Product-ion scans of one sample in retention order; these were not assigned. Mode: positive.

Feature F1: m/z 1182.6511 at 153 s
546.3525, 100
1182.6486, 70
545.4150, 12
546.4194, 9
487.2775, 7

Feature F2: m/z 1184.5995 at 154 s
531.2728, 100
1184.5978, 46
548.2989, 14
397.1997, 5
637.3049, 5

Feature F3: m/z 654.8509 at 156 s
638.3069, 100
637.3035, 61
581.2416, 33
582.2451, 30
525.1797, 10
526.1824, 8
337.0237, 4
393.0865, 3

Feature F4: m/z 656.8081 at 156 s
639.3102, 100
637.3043, 89
640.3147, 44
583.2483, 38
581.2410, 32
656.8082, 24
654.3310, 12
582.2446, 11
584.2502, 10
638.3094, 10
525.1775, 8
527.1862, 7
526.1811, 4

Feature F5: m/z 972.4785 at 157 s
637.3036, 100
654.3306, 33
972.4786, 20
581.2423, 17
638.3095, 14
655.3339, 4

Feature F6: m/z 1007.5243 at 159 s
637.3007, 100
724.4056, 66
654.3292, 21
1007.5169, 21
947.5086, 15
581.2374, 14
638.3041, 12
369.2996, 8
725.4033, 7
370.2993, 6
659.2880, 4
88.1140, 4
655.3350, 4

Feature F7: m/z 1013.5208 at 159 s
736.4083, 100
637.3057, 91
659.2853, 69
974.9263, 40
654.3307, 21
377.3163, 19
376.3208, 16
638.3152, 13
737.4129, 11
581.2405, 8
655.3305, 7
974.4211, 6
893.2472, 6
975.4320, 5
974.8929, 5
377.2437, 5
100.1129, 4
953.5285, 4
375.3156, 3

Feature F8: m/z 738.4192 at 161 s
738.4147, 100
637.3013, 14
102.1293, 12
581.2387, 3
102.0897, 2
101.1082, 1
100.1139, 1
525.1661, 1
525.1806, 1
736.0615, 1
678.2982, 1

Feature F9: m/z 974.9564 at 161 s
637.3033, 100
659.2744, 34
659.2966, 27
660.2988, 22
913.4681, 16
524.3886, 12
337.2918, 9
147.1024, 4

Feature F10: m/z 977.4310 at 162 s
977.4255, 100
659.2861, 41
553.2365, 14
853.2361, 11
915.2350, 8
915.2863, 8
177.1110, 5
159.1361, 4
115.1111, 3
696.3403, 2
133.0862, 2
341.2642, 2

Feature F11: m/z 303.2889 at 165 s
286.1845, 100
303.2847, 98
107.0733, 50
285.1928, 43
286.1339, 37
244.1340, 28
88.1164, 27
165.0858, 23
107.0660, 20
286.2294, 18
156.1014, 18
59.0640, 18
261.1375, 18
204.1147, 16
138.9660, 13
268.2085, 12
243.1669, 11
198.9703, 10
62.9862, 6
226.1083, 5
202.1032, 5

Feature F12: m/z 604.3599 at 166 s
604.3608, 100
74.0982, 21
531.2714, 15
544.3748, 9
397.2013, 3
119.0858, 3
546.3477, 2
263.1258, 2
323.2689, 1
541.3290, 1
587.4678, 1
568.4041, 1
463.3375, 1
563.3383, 1
133.0635, 1
324.2828, 1
602.4349, 1
563.4009, 1
411.1736, 1
533.4587, 1
569.4423, 1
487.2820, 1
307.1204, 1
602.5613, 1

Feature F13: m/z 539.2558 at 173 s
539.2530, 100
522.4188, 35
159.0798, 35
483.1840, 14
504.4083, 13
231.0774, 11
521.3710, 10
175.0164, 10
184.0717, 9
131.0860, 5
107.0489, 4
253.1200, 4
131.0492, 3
185.0744, 3
468.3937, 2
392.3549, 2
145.0645, 2
317.2049, 2
129.0622, 2
141.0672, 2
486.3960, 2
117.0765, 2
144.0591, 2
221.1462, 2
280.2407, 1
350.3174, 1
521.4288, 1
123.1139, 1

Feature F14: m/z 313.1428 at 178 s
149.0231, 100
91.0557, 94
205.0868, 39
313.1388, 38
239.0676, 10
170.1275, 5
296.2153, 5
212.1335, 4
93.0324, 3

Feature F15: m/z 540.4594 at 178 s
505.4236, 100
523.4290, 92
540.4575, 55
487.4088, 53
469.4078, 42
445.3964, 18
237.1870, 16
251.2000, 13
459.4153, 13
451.3862, 11
185.0773, 10
387.3228, 8
405.3221, 7
522.4018, 7
391.3727, 5
333.3056, 5
441.4089, 5
235.2010, 5
407.3362, 5
363.3249, 5
522.3792, 5
217.1483, 5
433.3814, 4
131.0872, 4
145.1022, 4
269.2188, 4
189.1579, 4
163.1034, 4

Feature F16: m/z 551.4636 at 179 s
533.4536, 100
551.4600, 89
515.4390, 38
497.4364, 10
534.2861, 10
265.2179, 7
401.3238, 6
479.4337, 5
417.3774, 5
415.3478, 5
389.3356, 4
317.2394, 4
534.4567, 4
263.1292, 4
431.2522, 3
119.0919, 3

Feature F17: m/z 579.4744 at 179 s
579.4784, 100
561.4735, 23
59.0647, 7
543.4941, 5
525.4651, 5
437.3660, 4
519.2515, 3
562.4542, 2
543.3875, 2
534.2640, 2
427.3716, 2
307.2549, 2
543.4571, 1
119.0804, 1
265.2122, 1

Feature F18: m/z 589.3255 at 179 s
589.3256, 100
59.0635, 34
571.4661, 2
531.2689, 2
571.4020, 1
527.3718, 1

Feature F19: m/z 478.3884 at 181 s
478.3952, 100
88.1133, 59
335.2746, 4
59.0637, 3
265.1133, 2

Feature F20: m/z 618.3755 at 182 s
618.3757, 100
88.1132, 39
531.2728, 15
435.1711, 7
559.1561, 7
338.2363, 4
228.9995, 3
119.0827, 3
88.0780, 2
161.1313, 2
184.0739, 2
454.1842, 1
559.1764, 1

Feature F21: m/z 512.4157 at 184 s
512.4129, 100
327.2002, 42
495.3936, 14
133.0868, 7
89.0609, 5
477.3848, 4
459.3770, 4
177.1106, 4
477.4018, 2
494.3722, 2
221.1417, 2
341.3097, 2
431.3854, 1
104.1102, 1
153.0602, 1

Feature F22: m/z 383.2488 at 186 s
323.2257, 100
383.2520, 36

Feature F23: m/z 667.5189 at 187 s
667.5165, 100
323.2255, 48
607.4942, 43
309.2103, 14
383.2461, 6

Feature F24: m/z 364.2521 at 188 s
323.2239, 100
329.2965, 60
347.3056, 28
255.2607, 6
364.2496, 5
346.3008, 3
341.2391, 3
57.0722, 3

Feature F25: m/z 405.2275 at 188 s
323.2247, 100
405.2299, 49
364.2586, 8
345.2160, 6
341.2317, 5

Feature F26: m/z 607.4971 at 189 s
323.2246, 100
607.4946, 97

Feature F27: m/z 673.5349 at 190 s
329.2417, 100
673.5295, 61
367.2809, 17
389.2628, 6
613.4988, 6

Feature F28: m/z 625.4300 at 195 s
625.4340, 100
565.3502, 26
432.3941, 16
521.2057, 7
589.3751, 6
431.3867, 5
607.4595, 4
165.0929, 4
608.4861, 4
565.2303, 4
166.0932, 2
584.3535, 2
563.1588, 2
608.4279, 2
590.4865, 2
589.4838, 2
422.3730, 2
563.3303, 2
572.4623, 2
567.3784, 2
533.2036, 2
562.4901, 1
281.1819, 1
281.1338, 1
608.2817, 1
583.3810, 1
563.2870, 1
544.4867, 1

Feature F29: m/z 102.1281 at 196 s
102.1293, 100
60.0483, 69
60.0845, 16
58.0684, 10
74.0980, 7
84.0831, 2

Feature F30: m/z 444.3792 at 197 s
444.3777, 100
59.0641, 24
381.3720, 19
324.2256, 14
310.2182, 11
409.2928, 9
391.3501, 9
315.1787, 7
299.1703, 7
427.3307, 7
409.3574, 5
323.2392, 5
427.3080, 4
88.1166, 4
181.1554, 3
277.2069, 3
345.3506, 2
119.0819, 2
409.3776, 2
95.0850, 2
102.1288, 1
269.1745, 1

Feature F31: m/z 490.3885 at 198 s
490.3875, 100
100.1127, 53
455.3324, 21
313.2736, 10
449.3801, 6
432.3600, 6
391.2893, 5
83.0873, 3
473.3446, 2
473.3731, 2
472.4124, 2
55.0595, 2

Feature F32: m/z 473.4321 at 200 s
473.4287, 100
88.1137, 78
413.2642, 68
420.3895, 28
438.4031, 24
59.0650, 21
413.2823, 19
414.2726, 11
415.2724, 10
441.3461, 8
455.3809, 7
456.4077, 6
432.2433, 6
456.2218, 5
455.3399, 5
438.3600, 4
123.1132, 4
392.3312, 4
88.0760, 4
471.9054, 4
417.2536, 3
89.1147, 3

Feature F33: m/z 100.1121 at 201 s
55.0576, 100
100.1148, 85
83.0884, 82
53.0436, 5

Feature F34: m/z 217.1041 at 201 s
217.1039, 100
98.9780, 26
175.9873, 11
158.0159, 9
155.0715, 8
158.0874, 5
83.0537, 2
158.0096, 2

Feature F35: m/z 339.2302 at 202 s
283.1755, 100
256.9681, 96
219.0146, 71
158.9969, 56
227.0937, 42
292.2676, 40
114.9651, 37
322.2692, 33
256.1608, 30
159.0018, 29
171.0227, 24
283.1597, 23
98.9771, 23
121.0686, 20
119.0879, 20
169.0918, 18
88.1234, 17
84.0841, 17
278.9467, 16
102.0940, 14
83.0865, 13
281.1497, 12
127.0833, 10
102.1346, 9
238.1192, 7
127.0913, 5
102.1253, 5

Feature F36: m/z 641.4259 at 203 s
219.1743, 100
641.4288, 66
624.4019, 13
623.4323, 3

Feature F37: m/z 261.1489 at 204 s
98.9771, 100
159.9986, 64
158.9953, 56
201.0621, 43
99.9798, 31
220.0567, 29
200.0216, 29
244.1934, 21
160.0396, 19
159.0284, 19
201.0275, 19
140.0025, 18
219.1231, 15
202.0911, 14
141.0060, 14
177.0066, 14
219.0846, 10
139.9974, 8
102.0944, 7
88.1105, 3

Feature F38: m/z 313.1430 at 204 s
149.0219, 100
91.0551, 74
205.0840, 26
239.0771, 11
121.0300, 9
295.2017, 5
271.9381, 5
65.0419, 4
226.1145, 3
212.1121, 3
119.0810, 3

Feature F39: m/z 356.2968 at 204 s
356.2943, 100
339.3230, 35
75.0288, 10
339.2884, 9
308.2970, 9
227.1251, 7
283.1678, 7
88.1168, 7
321.2804, 6
339.2518, 6
308.2811, 5
109.1020, 5
165.0902, 4
247.2444, 4
293.2201, 3
292.2807, 3
92.0528, 2
339.2309, 2
321.1703, 2
135.1162, 2
121.0645, 2
219.2078, 2
123.0831, 1
88.1090, 1
147.1136, 1

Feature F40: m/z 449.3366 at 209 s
449.3380, 100
59.0638, 37
431.3481, 5
279.2279, 4
153.1192, 2

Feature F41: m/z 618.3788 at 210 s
618.3753, 100
88.1130, 39
559.1719, 7
531.2883, 4
119.0829, 3
559.1458, 3
531.2706, 3
500.1452, 3
545.1498, 2
600.4670, 1

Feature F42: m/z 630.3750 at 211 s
630.3807, 100
531.2777, 25
100.1139, 9
119.0866, 5
570.3867, 5
133.0663, 5
397.1983, 4
598.4645, 4
568.3627, 3
594.3987, 2
533.0168, 2
570.3210, 2
547.0497, 2
526.1974, 2
411.1852, 2
504.9634, 2
488.1767, 1
81.0376, 1

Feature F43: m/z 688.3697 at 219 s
688.3627, 100
671.3385, 52
551.2837, 35
431.2257, 20
285.1705, 12
511.2465, 10
503.3013, 10
391.2815, 10
503.3187, 6
411.2065, 6
625.4128, 6
549.2515, 6
105.0702, 5
483.1713, 5
626.2976, 4
403.2204, 4
133.0876, 4
149.0208, 4
233.1013, 4
271.1316, 4
549.2700, 3
653.4944, 3
628.3688, 3
413.2065, 3
203.0904, 3
177.1119, 3
628.1963, 3
313.1224, 2

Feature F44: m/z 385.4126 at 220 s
88.1134, 100
385.4144, 21
368.3585, 9
367.3343, 8
368.2134, 5
324.3273, 5
368.2667, 5
59.0637, 3
368.3930, 3

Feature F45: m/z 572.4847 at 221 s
463.4139, 100
445.4025, 94
555.4626, 58
572.4791, 23
537.4444, 14
427.3849, 5
519.4419, 5
519.4771, 3

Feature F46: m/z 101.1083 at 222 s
101.1072, 100
59.0638, 80
84.0888, 27
55.0564, 13
60.0520, 12
56.0643, 12
55.0654, 3

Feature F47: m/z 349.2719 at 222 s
349.2716, 100
331.9505, 9
296.9182, 5
314.9211, 4
189.1651, 2
289.1375, 2
127.0812, 2
212.8937, 2
149.0262, 1
332.0023, 1
248.1415, 1
113.0627, 1
271.9506, 1

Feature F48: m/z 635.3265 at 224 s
635.3251, 100
579.2618, 20
523.1964, 13
467.1464, 7
219.1742, 7
361.0869, 4
467.1292, 3
279.1183, 2
215.1370, 2
241.1962, 2
271.2132, 2
599.4249, 2
579.2946, 2
573.1666, 2
223.0436, 1
599.4028, 1
335.1885, 1
573.3778, 1
411.0640, 1
223.0574, 1
159.0831, 1
163.1104, 1

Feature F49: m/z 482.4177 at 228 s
482.4184, 100
328.2920, 13
88.1138, 11
465.3405, 7
447.4197, 6
283.1725, 6
441.2928, 4
465.3817, 4
85.0307, 3
297.1470, 3
144.0982, 3
429.4018, 2
383.3170, 2
103.0370, 1
177.1158, 1
133.0849, 1
89.0611, 1
88.0749, 1
447.3937, 1
399.1706, 1

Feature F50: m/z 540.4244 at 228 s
540.4210, 100
340.3210, 23
283.2608, 5
523.4312, 4
505.4229, 4
469.4325, 2
334.7287, 2
477.3815, 2
123.1198, 2
300.2847, 2
284.1744, 1
496.3105, 1
241.1419, 1
363.3240, 1
81.0661, 1
538.6854, 1
538.7148, 1
487.4004, 1
202.1088, 1

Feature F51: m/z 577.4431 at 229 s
577.4471, 100
560.4717, 24
559.4667, 13
391.3555, 7
542.4599, 3
279.2321, 3
463.3781, 3
280.2326, 3
405.3676, 2
524.4474, 2
523.4522, 2
449.3572, 2
541.4537, 2
462.3827, 1
517.3267, 1
477.3969, 1
417.3831, 1
173.1319, 1
171.0965, 1
476.3690, 1
163.1469, 1
306.2499, 1
413.2773, 1
187.1522, 1
291.2348, 1

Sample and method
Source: Homo sapiens
Sample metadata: material: postmortem serum; clinical group: Sudden Infant Death Syndrome; method: positive mode
Title: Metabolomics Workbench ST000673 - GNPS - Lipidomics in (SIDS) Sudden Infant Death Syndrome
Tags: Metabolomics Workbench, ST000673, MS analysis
